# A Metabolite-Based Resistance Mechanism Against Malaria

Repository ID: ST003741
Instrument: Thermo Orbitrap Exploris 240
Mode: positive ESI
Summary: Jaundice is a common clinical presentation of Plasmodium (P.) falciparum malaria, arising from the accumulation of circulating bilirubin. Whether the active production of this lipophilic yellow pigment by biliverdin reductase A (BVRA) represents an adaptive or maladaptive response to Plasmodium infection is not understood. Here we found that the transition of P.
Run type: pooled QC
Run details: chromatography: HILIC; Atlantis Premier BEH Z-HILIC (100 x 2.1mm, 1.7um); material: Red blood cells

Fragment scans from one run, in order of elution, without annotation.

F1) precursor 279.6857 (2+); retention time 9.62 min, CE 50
60.081[901]
67.054[934]
70.065[1588]
84.081[3171]
120.081[2959]
146.098[641]
182.018[633]
183.150[1665]
195.150[638]
206.152[5430]
216.926[596]
240.172[682]
241.155[995]
279.687[10000]
306.218[2145]

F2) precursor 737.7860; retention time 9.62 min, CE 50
157.134[450]
261.088[10000]
262.091[676]

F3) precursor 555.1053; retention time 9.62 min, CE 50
71.402[921]
96.692[1032]
116.163[1063]
203.601[1041]
260.811[948]
317.008[10000]
484.578[1036]

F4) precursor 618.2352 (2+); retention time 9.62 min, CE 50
243.596[3608]
251.607[3032]
261.087[10000]
279.629[2944]
626.367[3640]
692.770[3457]

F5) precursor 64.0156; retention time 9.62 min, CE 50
53.074[10000]

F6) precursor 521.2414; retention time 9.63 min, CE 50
79.897[637]
119.983[597]
215.773[487]
261.089[698]
283.070[10000]

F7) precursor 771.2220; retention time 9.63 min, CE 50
293.010[620]
295.026[10000]
336.053[478]
533.125[1997]

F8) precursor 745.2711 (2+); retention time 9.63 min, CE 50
167.475[1462]
261.087[10000]
277.064[4463]
407.790[1686]
668.609[1586]

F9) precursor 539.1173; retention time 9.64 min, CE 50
128.095[1311]
270.974[833]
299.006[1104]
301.019[10000]
301.058[607]
342.047[638]
458.147[468]
539.121[1829]

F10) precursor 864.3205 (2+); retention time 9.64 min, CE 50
261.088[10000]
277.061[6987]
499.187[835]
852.667[645]

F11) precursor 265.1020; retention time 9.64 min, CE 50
70.065[405]
112.057[495]
114.072[1436]
247.092[10000]

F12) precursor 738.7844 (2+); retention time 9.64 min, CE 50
157.133[420]
261.088[10000]
262.091[3550]
263.085[1287]

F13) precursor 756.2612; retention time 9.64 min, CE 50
277.061[10000]
278.062[3071]
279.059[5254]
475.688[2690]

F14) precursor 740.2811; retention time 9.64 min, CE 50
157.134[592]
261.088[10000]
262.091[5967]
263.085[4866]
264.086[2329]

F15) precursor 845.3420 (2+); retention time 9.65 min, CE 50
156.925[2030]
239.107[10000]
261.088[9712]
275.345[1624]
336.526[1840]
425.268[1925]
457.580[1604]
529.513[1842]
948.119[2080]

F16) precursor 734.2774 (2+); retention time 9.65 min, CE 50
176.243[541]
228.425[742]
239.106[10000]
277.053[5381]
295.063[630]
359.307[604]
515.153[5400]
516.157[693]

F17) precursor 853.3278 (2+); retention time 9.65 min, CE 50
170.308[496]
239.106[10000]
277.062[5796]
339.739[652]
472.344[500]
515.150[1365]
766.359[576]

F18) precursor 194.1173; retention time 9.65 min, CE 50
58.065[3567]
131.874[2646]
135.044[10000]
194.117[6304]

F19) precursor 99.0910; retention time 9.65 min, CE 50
61.023[10000]
65.138[8926]

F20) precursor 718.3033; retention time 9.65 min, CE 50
131.118[1893]
239.106[10000]
239.847[1133]
240.109[5723]
241.104[3625]
242.103[1331]
243.129[992]
455.878[1062]

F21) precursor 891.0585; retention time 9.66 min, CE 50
119.080[9219]
199.990[9180]
248.825[8462]
473.229[10000]
640.119[7231]
693.595[8232]

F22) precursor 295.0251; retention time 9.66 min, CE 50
113.094[692]
264.977[710]
293.010[1238]
295.025[10000]

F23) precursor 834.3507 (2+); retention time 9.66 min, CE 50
173.713[475]
192.110[471]
237.175[514]
239.106[10000]
942.839[494]
1201.305[511]

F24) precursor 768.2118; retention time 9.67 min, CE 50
157.133[2346]
262.007[3916]
292.028[10000]
293.025[4541]
304.361[1516]
448.144[2365]
530.125[6968]

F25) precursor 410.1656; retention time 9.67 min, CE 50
111.398[1858]
239.106[10000]

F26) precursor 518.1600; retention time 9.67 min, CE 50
66.457[10000]
71.562[9194]
84.346[9204]
106.026[8608]
279.058[9790]

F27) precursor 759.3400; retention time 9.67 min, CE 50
118.885[718]
239.107[1962]
261.089[1124]
283.070[10000]
514.598[909]
519.408[760]
568.061[685]
715.836[868]

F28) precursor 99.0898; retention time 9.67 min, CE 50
55.914[9931]
63.089[9398]
64.073[10000]
70.094[8603]
86.070[9820]
93.920[9454]

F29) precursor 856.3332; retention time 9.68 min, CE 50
221.028[2556]
224.995[2649]
239.107[4731]
261.087[10000]

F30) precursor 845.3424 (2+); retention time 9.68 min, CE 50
239.106[10000]
261.088[7656]
464.533[2131]
575.927[1978]
625.651[2213]
965.385[2466]
1628.024[2386]

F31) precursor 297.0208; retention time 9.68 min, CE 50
59.060[10000]
239.106[2139]
297.020[2183]

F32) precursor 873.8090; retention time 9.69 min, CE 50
277.061[10000]
279.060[6899]
522.089[5801]
763.175[7100]

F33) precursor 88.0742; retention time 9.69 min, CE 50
43.018[3086]
45.548[1436]
70.065[7021]
88.075[10000]

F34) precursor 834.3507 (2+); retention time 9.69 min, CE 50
169.642[1478]
194.183[1554]
239.106[10000]
240.107[2053]
241.104[1566]
380.234[1586]
617.155[1475]
705.379[1664]

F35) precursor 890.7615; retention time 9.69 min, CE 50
146.982[8765]
444.464[9077]
602.703[10000]

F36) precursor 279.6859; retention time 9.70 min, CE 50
58.065[9648]
66.031[5850]
84.081[10000]
89.921[5264]
94.024[5796]
98.137[6143]

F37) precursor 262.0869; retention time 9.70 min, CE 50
87.954[361]
158.137[912]
262.090[10000]

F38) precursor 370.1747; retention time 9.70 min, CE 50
74.322[5151]
91.677[5308]
132.077[10000]
185.277[4968]
228.422[7080]
290.820[5059]

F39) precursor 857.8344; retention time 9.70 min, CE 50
218.046[5522]
239.107[6421]
261.087[10000]
277.742[5933]

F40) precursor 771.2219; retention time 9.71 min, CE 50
293.010[510]
295.025[10000]
336.052[509]
533.124[2888]

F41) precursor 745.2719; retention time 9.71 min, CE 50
87.691[4182]
97.775[3794]
164.910[4661]
239.106[5171]
261.088[10000]

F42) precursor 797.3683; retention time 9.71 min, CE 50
108.890[8774]
125.015[8452]
238.802[10000]
300.365[9312]

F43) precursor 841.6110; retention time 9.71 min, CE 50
123.959[9062]
234.244[9102]
544.722[8115]
659.376[7817]
711.262[10000]

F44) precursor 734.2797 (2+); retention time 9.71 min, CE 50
172.148[1141]
239.106[10000]
240.110[2493]
277.053[7153]
280.801[974]
292.324[912]
295.064[1489]
515.150[6509]
516.159[1958]
517.148[2664]
624.168[919]
630.050[1016]
989.207[902]

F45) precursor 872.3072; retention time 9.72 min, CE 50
114.095[2423]
191.782[2256]
205.242[2188]
277.062[10000]
414.469[2061]
481.039[2201]

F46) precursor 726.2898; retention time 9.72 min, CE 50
187.220[4316]
239.106[10000]
261.075[5723]
658.194[3679]

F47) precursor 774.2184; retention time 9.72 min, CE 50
265.215[823]
295.025[1549]
296.027[4158]
297.022[10000]
298.024[7485]
535.118[1146]
536.123[2722]

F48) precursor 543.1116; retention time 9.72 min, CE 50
108.971[1153]
128.095[1893]
305.014[10000]
496.735[1236]
543.116[2061]

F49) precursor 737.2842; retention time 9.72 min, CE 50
261.088[10000]

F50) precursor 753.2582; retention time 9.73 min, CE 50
277.061[10000]
515.151[779]

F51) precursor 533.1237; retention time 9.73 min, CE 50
293.010[538]
295.026[10000]
336.053[746]
533.127[416]

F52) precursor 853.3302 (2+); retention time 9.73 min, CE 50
239.106[10000]
277.061[5718]
515.153[1539]
665.550[446]
919.500[461]
950.586[446]

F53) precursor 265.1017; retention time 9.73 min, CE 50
57.178[515]
114.072[1812]
195.731[469]
247.092[10000]

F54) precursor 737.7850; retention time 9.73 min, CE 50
157.133[417]
261.088[10000]
262.091[587]

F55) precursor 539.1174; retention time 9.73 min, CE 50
97.076[502]
128.095[865]
270.973[779]
299.005[1049]
301.019[10000]
539.119[1209]

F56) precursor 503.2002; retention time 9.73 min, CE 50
70.065[430]
123.072[447]
138.823[419]
155.101[434]
221.096[590]
239.106[3884]
247.060[550]
247.092[10000]
263.085[681]
265.101[792]

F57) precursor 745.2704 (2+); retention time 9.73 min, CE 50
261.088[10000]
269.729[3101]

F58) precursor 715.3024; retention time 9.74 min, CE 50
88.076[468]
131.118[1043]
239.106[10000]

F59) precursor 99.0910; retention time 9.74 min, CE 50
64.692[10000]
90.980[8657]

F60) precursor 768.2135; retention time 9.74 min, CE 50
148.966[2063]
157.134[2224]
262.007[4490]
268.240[1737]
292.027[10000]
293.027[2651]
398.453[1829]
466.995[1740]
530.122[7729]
